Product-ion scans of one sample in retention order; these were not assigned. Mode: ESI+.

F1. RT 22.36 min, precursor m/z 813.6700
184.0629 / 999; 185.0394 / 252; 186.0556 / 58; 794.6904 / 112; 795.7466 / 190

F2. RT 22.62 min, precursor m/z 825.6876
184.0568 / 999; 765.6519 / 103; 766.6143 / 212; 795.4891 / 46; 796.2956 / 38; 807.7170 / 187

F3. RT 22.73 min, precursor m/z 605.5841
299.2799 / 557; 346.3608 / 459; 569.7018 / 34; 570.6060 / 524; 588.5355 / 999; 605.5756 / 63

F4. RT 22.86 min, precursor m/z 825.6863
184.0783 / 999; 765.7449 / 124; 766.7089 / 246; 796.4971 / 55; 807.7787 / 237

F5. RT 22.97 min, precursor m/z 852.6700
184.0233 / 999; 185.0246 / 203; 186.0379 / 62; 792.6788 / 100; 793.6448 / 187

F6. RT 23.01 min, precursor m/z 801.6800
184.0482 / 999; 185.0492 / 156; 782.7419 / 88; 783.7755 / 110

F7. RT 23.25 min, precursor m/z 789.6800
184.1089 / 999; 185.0657 / 172; 186.0825 / 31; 770.7572 / 163; 771.7539 / 87

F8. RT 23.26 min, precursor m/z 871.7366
688.6520 / 891; 689.7131 / 146; 787.6245 / 129; 811.9410 / 200; 812.7533 / 566; 813.6397 / 490; 851.6295 / 107; 852.2388 / 144; 853.8816 / 102; 871.7266 / 999

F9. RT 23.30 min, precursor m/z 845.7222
184.0465 / 254; 530.2354 / 193; 530.9960 / 202; 630.6573 / 341; 631.7021 / 163; 815.7764 / 282; 816.7348 / 180; 827.7608 / 268; 836.4481 / 999; 837.1833 / 439

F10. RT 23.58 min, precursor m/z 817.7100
184.0742 / 999; 185.0538 / 262; 186.0547 / 105; 788.7275 / 42; 799.8384 / 157

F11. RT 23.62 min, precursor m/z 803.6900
184.0688 / 999; 185.0495 / 198; 186.0504 / 49; 784.7809 / 127; 785.7904 / 172

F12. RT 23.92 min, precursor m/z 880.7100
184.0907 / 999; 185.0530 / 180; 186.0167 / 37

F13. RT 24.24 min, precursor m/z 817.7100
184.0351 / 999; 185.0400 / 252; 186.0579 / 87; 799.7497 / 318

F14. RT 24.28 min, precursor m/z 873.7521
635.5312 / 660; 690.6999 / 873; 813.8665 / 251; 814.7986 / 404; 815.8245 / 696; 837.9754 / 642; 838.8269 / 465; 855.1827 / 315; 855.9166 / 999; 856.7271 / 543

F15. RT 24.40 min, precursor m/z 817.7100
184.1016 / 999; 185.0708 / 280; 186.0635 / 83; 799.8815 / 274

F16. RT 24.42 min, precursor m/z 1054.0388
346.1870 / 166; 355.1071 / 250; 503.1395 / 143; 611.5883 / 319; 708.5624 / 329; 709.5853 / 999; 993.6141 / 387; 995.8087 / 139; 1035.8303 / 609; 1036.8833 / 241

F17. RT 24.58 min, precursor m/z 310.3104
292.2430 / 999; 293.2163 / 635

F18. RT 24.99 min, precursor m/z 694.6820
309.3071 / 276; 311.3259 / 329; 618.7136 / 113; 634.4364 / 105; 635.6052 / 70; 636.6612 / 241; 658.7313 / 50; 676.7014 / 999; 677.5948 / 153; 686.0653 / 84

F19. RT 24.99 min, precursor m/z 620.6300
250.2535 / 227; 251.2569 / 204; 252.2706 / 111; 253.2724 / 112; 264.2690 / 940; 265.2723 / 999; 266.2745 / 162; 282.2796 / 236; 283.2830 / 236; 620.6212 / 368

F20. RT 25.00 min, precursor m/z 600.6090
250.2534 / 231; 264.2687 / 999; 600.6081 / 196

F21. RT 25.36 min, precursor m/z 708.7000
411.3740 / 170; 620.4268 / 79; 632.7238 / 475; 648.4723 / 101; 649.5380 / 101; 650.6439 / 999; 651.5414 / 91; 663.5875 / 639; 690.6498 / 543; 691.5902 / 304

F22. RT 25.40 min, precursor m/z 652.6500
280.3000 / 72; 284.2955 / 59; 297.2790 / 115; 298.3109 / 179; 311.2942 / 124; 316.3211 / 61; 354.3734 / 80; 368.3903 / 31; 616.6378 / 68; 634.6499 / 999

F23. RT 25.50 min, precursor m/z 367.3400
133.0752 / 652; 145.1114 / 999; 147.1025 / 796; 159.1332 / 942; 173.1238 / 563; 219.2317 / 684; 227.1399 / 457; 241.2069 / 776; 255.1875 / 746; 349.2950 / 541

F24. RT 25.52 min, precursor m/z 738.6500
439.4163 / 604; 440.3998 / 999; 441.4033 / 766; 464.3846 / 308; 465.3640 / 347; 520.4854 / 364; 521.4648 / 496; 576.5423 / 190; 577.5448 / 380; 721.6655 / 312

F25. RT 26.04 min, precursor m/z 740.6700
439.4528 / 347; 440.4785 / 824; 441.4456 / 626; 467.4706 / 182; 521.5864 / 199; 522.5569 / 733; 523.5046 / 999; 551.5646 / 173; 722.8182 / 833; 723.7356 / 330

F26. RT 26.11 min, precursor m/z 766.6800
466.4493 / 239; 467.4460 / 564; 468.4520 / 999; 469.4612 / 807; 520.5015 / 421; 521.5020 / 520; 548.5282 / 333; 549.5198 / 490; 577.5433 / 314; 749.7036 / 320

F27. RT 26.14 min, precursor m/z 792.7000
491.4041 / 153; 492.4125 / 420; 493.4442 / 529; 494.4249 / 561; 495.4012 / 466; 575.4908 / 162; 602.5567 / 389; 603.5338 / 612; 774.6838 / 254; 775.6894 / 999

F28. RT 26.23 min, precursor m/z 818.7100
519.5995 / 105; 520.5815 / 226; 521.5411 / 227; 522.5504 / 36; 599.6034 / 36; 600.6343 / 151; 601.6215 / 250; 783.8117 / 66; 800.9952 / 68; 801.8501 / 999

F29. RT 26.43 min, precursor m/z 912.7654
599.5538 / 39; 601.5522 / 999; 603.4828 / 136; 613.4446 / 59; 615.4903 / 30; 877.7810 / 77; 895.7250 / 927

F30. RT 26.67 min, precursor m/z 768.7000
467.4819 / 387; 468.4810 / 999; 469.4662 / 741; 494.4869 / 496; 495.4916 / 510; 522.5331 / 479; 523.5148 / 608; 550.5655 / 388; 551.5306 / 506; 750.8178 / 411

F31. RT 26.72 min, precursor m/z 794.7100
494.5160 / 302; 495.5416 / 700; 496.5428 / 999; 497.5249 / 855; 520.5522 / 550; 521.5296 / 527; 548.5541 / 307; 549.5480 / 329; 576.6349 / 507; 577.6157 / 593

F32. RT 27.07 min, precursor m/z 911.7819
95.0860 / 986; 274.2140 / 739; 291.2342 / 999; 327.7014 / 692; 627.7885 / 722; 634.0660 / 841; 684.1130 / 761; 693.6973 / 819; 808.3657 / 755; 811.5895 / 705

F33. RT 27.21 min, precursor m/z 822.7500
521.5288 / 295; 522.5078 / 999; 523.4757 / 917; 548.5085 / 246; 549.4882 / 342; 550.4771 / 280; 551.4892 / 303; 577.5121 / 269; 605.5721 / 383; 805.7162 / 492

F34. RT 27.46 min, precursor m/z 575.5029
239.2366 / 299; 245.2033 / 201; 263.2064 / 583; 313.2807 / 626; 314.2965 / 169; 317.3684 / 119; 318.3592 / 145; 319.2637 / 999; 339.3099 / 182; 501.4528 / 223

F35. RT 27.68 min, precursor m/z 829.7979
523.5076 / 401; 569.9557 / 112; 570.5761 / 999; 812.7781 / 71

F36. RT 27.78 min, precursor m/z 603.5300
247.3088 / 22; 263.3033 / 24; 265.3147 / 101; 319.2990 / 40; 320.3271 / 45; 321.3106 / 35; 339.3876 / 31; 528.5685 / 22; 546.5677 / 26; 603.5336 / 999

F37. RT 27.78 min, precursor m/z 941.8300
592.8559 / 168; 593.6783 / 131; 601.6472 / 86; 640.4235 / 92; 641.8578 / 89; 811.6083 / 88; 922.9631 / 169; 924.0040 / 610; 925.0425 / 276; 941.8209 / 999

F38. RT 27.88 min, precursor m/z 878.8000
578.5775 / 635; 579.5665 / 544; 580.5825 / 525; 597.5627 / 650; 599.5647 / 695; 603.6473 / 442; 604.6218 / 655; 605.6104 / 492; 623.5864 / 960; 861.8854 / 999

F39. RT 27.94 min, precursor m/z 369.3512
135.0889 / 564; 147.1146 / 459; 161.1086 / 614; 189.1646 / 497; 203.1625 / 507; 233.2144 / 664; 243.2289 / 999; 257.2499 / 543; 259.2630 / 559; 287.2744 / 593

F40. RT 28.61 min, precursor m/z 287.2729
135.1020 / 219; 161.1499 / 179; 175.1492 / 387; 189.1654 / 184; 191.1702 / 145; 203.1720 / 244; 205.2297 / 145; 217.1583 / 191; 231.2172 / 243; 287.2765 / 999

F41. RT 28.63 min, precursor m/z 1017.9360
369.3759 / 999; 493.5374 / 89; 565.5676 / 76; 647.6741 / 278; 649.6647 / 588; 661.7632 / 33; 729.7646 / 49; 737.8177 / 36

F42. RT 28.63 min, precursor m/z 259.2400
119.1579 / 167; 133.1275 / 410; 147.0916 / 744; 149.1250 / 259; 161.1294 / 311; 163.1257 / 323; 175.1362 / 335; 177.1534 / 212; 189.1391 / 481; 203.1551 / 999

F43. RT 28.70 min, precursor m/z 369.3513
135.1070 / 507; 147.1204 / 477; 161.1425 / 687; 189.1670 / 429; 203.1689 / 491; 233.1969 / 632; 243.2222 / 999; 257.2098 / 534; 259.2248 / 504; 287.2764 / 604

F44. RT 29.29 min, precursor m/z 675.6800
305.2444 / 654; 306.2705 / 999; 307.2517 / 377; 369.4148 / 80; 371.3913 / 31; 657.5838 / 31

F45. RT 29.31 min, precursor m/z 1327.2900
673.7903 / 999; 674.9336 / 783; 1046.8945 / 764; 1076.9733 / 867; 1086.1372 / 750; 1104.2721 / 661; 1222.5298 / 893; 1278.1720 / 558; 1284.6279 / 498; 1303.7996 / 527

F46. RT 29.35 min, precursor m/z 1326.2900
674.4632 / 999; 675.5096 / 592; 935.6857 / 361; 1043.1057 / 275; 1196.6925 / 296; 1201.9460 / 237; 1225.0577 / 219; 1246.7213 / 377; 1250.1001 / 332; 1307.9497 / 466

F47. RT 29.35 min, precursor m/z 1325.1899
514.4171 / 147; 581.5917 / 194; 673.7773 / 999; 674.8157 / 578; 1024.0422 / 116; 1052.8761 / 87; 1265.3892 / 123; 1274.5562 / 121; 1295.6768 / 191; 1307.4486 / 344

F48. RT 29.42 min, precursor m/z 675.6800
147.1172 / 59; 148.1212 / 34; 161.1335 / 34; 162.1355 / 36; 305.2456 / 804; 306.2489 / 999; 307.2520 / 304; 369.3526 / 93; 370.3553 / 195; 371.3580 / 140

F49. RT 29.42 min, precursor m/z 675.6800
305.2243 / 832; 306.2349 / 999; 307.2299 / 330; 370.4109 / 43; 371.3817 / 31

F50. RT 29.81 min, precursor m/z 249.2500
118.1336 / 290; 132.1525 / 999; 231.2267 / 103

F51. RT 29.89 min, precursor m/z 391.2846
113.0859 / 343; 149.0027 / 927; 150.0095 / 458; 167.0355 / 205; 262.1567 / 171; 279.1666 / 523; 280.1994 / 999; 332.2006 / 147; 374.1226 / 535; 375.1427 / 369

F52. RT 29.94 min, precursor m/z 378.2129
99.0991 / 300; 111.0181 / 113; 115.1374 / 263; 290.3138 / 114; 318.0328 / 379; 319.2411 / 382; 320.1951 / 158; 342.0050 / 136; 360.1517 / 999; 361.2101 / 670

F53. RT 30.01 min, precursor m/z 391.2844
113.0945 / 417; 149.0186 / 945; 150.0852 / 484; 167.0208 / 162; 262.1487 / 195; 279.1147 / 515; 280.1599 / 999; 332.2278 / 172; 374.2262 / 471; 375.1254 / 381

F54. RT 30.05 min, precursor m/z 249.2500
118.1443 / 269; 132.1706 / 999; 231.1447 / 106

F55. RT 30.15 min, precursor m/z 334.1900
97.0648 / 126; 99.0439 / 129; 101.0594 / 113; 104.9924 / 189; 123.0799 / 86; 169.0847 / 110; 215.1282 / 999; 241.2755 / 96; 316.1914 / 214; 316.2191 / 111

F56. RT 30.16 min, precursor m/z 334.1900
113.1370 / 146; 115.0766 / 127; 157.1735 / 124; 171.2224 / 129; 204.1853 / 108; 215.1662 / 611; 274.2186 / 156; 290.3349 / 124; 316.2469 / 999; 317.1250 / 710

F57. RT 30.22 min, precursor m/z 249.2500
118.1070 / 307; 132.1388 / 999; 231.1527 / 87

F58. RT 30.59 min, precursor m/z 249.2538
118.1531 / 295; 132.1351 / 999; 231.2157 / 117

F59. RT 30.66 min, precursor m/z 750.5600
626.6016 / 66; 665.2178 / 88; 689.5167 / 85; 690.4827 / 157; 692.5735 / 80; 715.5804 / 53; 731.8237 / 84; 732.7172 / 326; 733.5284 / 106; 750.5594 / 999

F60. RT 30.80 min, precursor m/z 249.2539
118.1205 / 270; 132.1409 / 999; 231.1355 / 94

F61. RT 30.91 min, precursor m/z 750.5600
620.5266 / 281; 626.7135 / 205; 665.2827 / 503; 690.3739 / 593; 691.3775 / 309; 692.4464 / 349; 715.6175 / 260; 732.1110 / 343; 732.7877 / 999; 733.5752 / 526

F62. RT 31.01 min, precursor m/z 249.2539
118.1115 / 282; 132.1283 / 999; 231.2266 / 87

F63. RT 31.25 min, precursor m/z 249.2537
118.1336 / 275; 132.1261 / 999; 231.1175 / 99

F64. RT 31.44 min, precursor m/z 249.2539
118.1235 / 276; 132.1438 / 999; 231.1454 / 117

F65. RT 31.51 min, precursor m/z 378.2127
97.0645 / 527; 99.0439 / 529; 106.0332 / 307; 123.0804 / 338; 141.0895 / 349; 142.0988 / 349; 335.8334 / 999; 360.1111 / 382; 360.1870 / 509; 360.2529 / 728

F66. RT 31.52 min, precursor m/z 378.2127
99.0767 / 215; 115.1075 / 139; 123.1009 / 111; 318.2404 / 316; 319.2413 / 226; 320.2628 / 111; 332.2437 / 113; 343.2338 / 122; 360.2189 / 999; 361.2958 / 816

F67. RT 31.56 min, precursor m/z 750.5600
620.3752 / 185; 626.5731 / 213; 665.2850 / 315; 687.2780 / 150; 690.4667 / 482; 692.5652 / 295; 714.4429 / 152; 715.3776 / 150; 732.5725 / 999; 733.6088 / 489

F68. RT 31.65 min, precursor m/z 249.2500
118.1550 / 298; 132.1406 / 999; 231.1825 / 99

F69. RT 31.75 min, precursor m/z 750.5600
493.3354 / 246; 620.4474 / 258; 665.4573 / 413; 676.3536 / 173; 690.3492 / 705; 692.3298 / 215; 693.4012 / 165; 732.0283 / 232; 732.7013 / 999; 733.6696 / 400

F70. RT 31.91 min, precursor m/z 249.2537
118.1152 / 312; 132.1205 / 999; 231.1866 / 94

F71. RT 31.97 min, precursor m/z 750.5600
620.3466 / 213; 650.4506 / 119; 665.1875 / 404; 689.5866 / 170; 690.5304 / 399; 691.4428 / 135; 692.4530 / 172; 715.4319 / 154; 732.4974 / 999; 733.5544 / 540

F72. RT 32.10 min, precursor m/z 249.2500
118.1558 / 270; 132.1396 / 999; 231.1654 / 83

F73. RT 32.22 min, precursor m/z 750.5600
620.4653 / 202; 665.1840 / 548; 689.9022 / 201; 690.5405 / 547; 692.7245 / 284; 714.5596 / 232; 715.6302 / 202; 731.7482 / 205; 732.7101 / 999; 733.5063 / 362

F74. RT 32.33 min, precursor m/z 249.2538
118.1131 / 327; 132.1290 / 999; 231.1464 / 101

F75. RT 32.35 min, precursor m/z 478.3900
360.9504 / 72; 393.0524 / 93; 418.4092 / 175; 419.2299 / 180; 420.0733 / 137; 421.1675 / 148; 443.2533 / 113; 460.4476 / 426; 461.3102 / 463; 478.3856 / 999

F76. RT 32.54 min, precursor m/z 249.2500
118.1473 / 262; 132.1253 / 999; 231.1753 / 106

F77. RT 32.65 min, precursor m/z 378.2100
98.9917 / 136; 123.1554 / 148; 290.1792 / 142; 293.0105 / 203; 318.0354 / 466; 319.1145 / 375; 320.2365 / 156; 343.2143 / 187; 360.2426 / 999; 361.1716 / 602

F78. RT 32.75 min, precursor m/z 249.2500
118.1195 / 276; 132.1414 / 999; 231.2083 / 97

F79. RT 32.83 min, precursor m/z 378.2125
99.0246 / 169; 115.0649 / 177; 141.0005 / 154; 293.1581 / 146; 318.2063 / 396; 319.1209 / 300; 320.1770 / 147; 334.2513 / 135; 360.2084 / 999; 361.1638 / 530

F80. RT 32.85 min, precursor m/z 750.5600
620.5260 / 59; 665.2903 / 111; 689.8554 / 113; 690.5939 / 78; 692.3777 / 76; 715.5921 / 73; 731.9832 / 76; 732.7060 / 324; 733.5565 / 121; 750.5545 / 999

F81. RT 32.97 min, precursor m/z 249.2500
118.1030 / 289; 132.1449 / 999; 231.1008 / 103

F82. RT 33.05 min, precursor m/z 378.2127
99.0610 / 279; 115.0149 / 138; 123.0522 / 166; 157.0772 / 135; 318.3112 / 352; 319.2146 / 264; 343.2408 / 191; 359.3759 / 137; 360.2073 / 999; 361.1426 / 664

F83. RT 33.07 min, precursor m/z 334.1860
97.1352 / 122; 101.0788 / 201; 149.0154 / 131; 215.2178 / 313; 274.1670 / 236; 276.0938 / 124; 299.1664 / 225; 306.3098 / 134; 316.1514 / 999; 317.0777 / 560

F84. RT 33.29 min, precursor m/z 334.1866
101.1314 / 137; 123.1017 / 190; 171.2169 / 161; 215.2164 / 615; 274.2077 / 337; 276.1875 / 203; 292.1359 / 160; 299.1831 / 151; 316.2990 / 999; 317.2181 / 923

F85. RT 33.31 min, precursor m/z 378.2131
97.1321 / 267; 113.1276 / 186; 293.1340 / 165; 318.2471 / 380; 319.1880 / 454; 336.3747 / 164; 343.2514 / 219; 359.6728 / 239; 360.2933 / 999; 361.2557 / 750

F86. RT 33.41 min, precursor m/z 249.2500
118.1270 / 267; 132.1031 / 999; 231.1510 / 112

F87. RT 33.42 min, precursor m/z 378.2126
99.0438 / 766; 115.0752 / 999; 141.0907 / 624; 157.0881 / 509; 227.0833 / 569; 250.0253 / 525; 275.0672 / 431; 275.0851 / 497; 306.1411 / 569; 360.2940 / 620

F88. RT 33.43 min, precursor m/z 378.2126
99.1235 / 248; 113.0853 / 191; 115.1430 / 175; 248.2422 / 180; 318.2919 / 265; 319.1768 / 305; 332.2399 / 134; 343.3336 / 145; 360.2670 / 999; 361.3014 / 635

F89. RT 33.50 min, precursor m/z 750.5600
620.5301 / 164; 665.4316 / 403; 689.6293 / 240; 690.5157 / 534; 692.5323 / 259; 706.5549 / 158; 714.6594 / 157; 715.5912 / 156; 732.7173 / 999; 733.6301 / 357

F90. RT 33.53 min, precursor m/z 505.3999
417.3518 / 159; 420.0951 / 109; 443.4033 / 121; 445.2213 / 437; 447.1959 / 314; 461.2058 / 183; 469.4061 / 120; 487.3178 / 999; 488.2806 / 408; 496.6975 / 140

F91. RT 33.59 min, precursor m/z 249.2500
118.1231 / 302; 132.1342 / 999; 231.1624 / 115

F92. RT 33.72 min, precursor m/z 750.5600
620.5873 / 58; 665.3884 / 98; 690.3113 / 208; 692.2768 / 98; 714.6927 / 52; 731.7947 / 60; 732.7138 / 296; 733.6817 / 87; 741.4874 / 50; 750.5665 / 999

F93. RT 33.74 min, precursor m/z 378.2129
97.0648 / 999; 99.0436 / 627; 101.0593 / 774; 113.0599 / 762; 181.7915 / 615; 273.0615 / 530; 318.2140 / 564; 335.8324 / 646; 360.1852 / 916; 360.2560 / 940

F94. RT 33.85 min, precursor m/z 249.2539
118.1158 / 262; 132.1225 / 999; 231.1361 / 96

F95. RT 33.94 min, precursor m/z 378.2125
99.0310 / 158; 115.1068 / 116; 123.1293 / 116; 290.2411 / 179; 318.1243 / 494; 319.1943 / 170; 342.2781 / 151; 343.2209 / 142; 360.2953 / 999; 361.1387 / 519

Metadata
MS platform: LTQ Velos ETD
Study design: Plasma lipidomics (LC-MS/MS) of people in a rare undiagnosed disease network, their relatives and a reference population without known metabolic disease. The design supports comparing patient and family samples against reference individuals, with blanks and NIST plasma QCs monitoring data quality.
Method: LC-MS/MS lipidomics positive mode
Run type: pooled QC
Data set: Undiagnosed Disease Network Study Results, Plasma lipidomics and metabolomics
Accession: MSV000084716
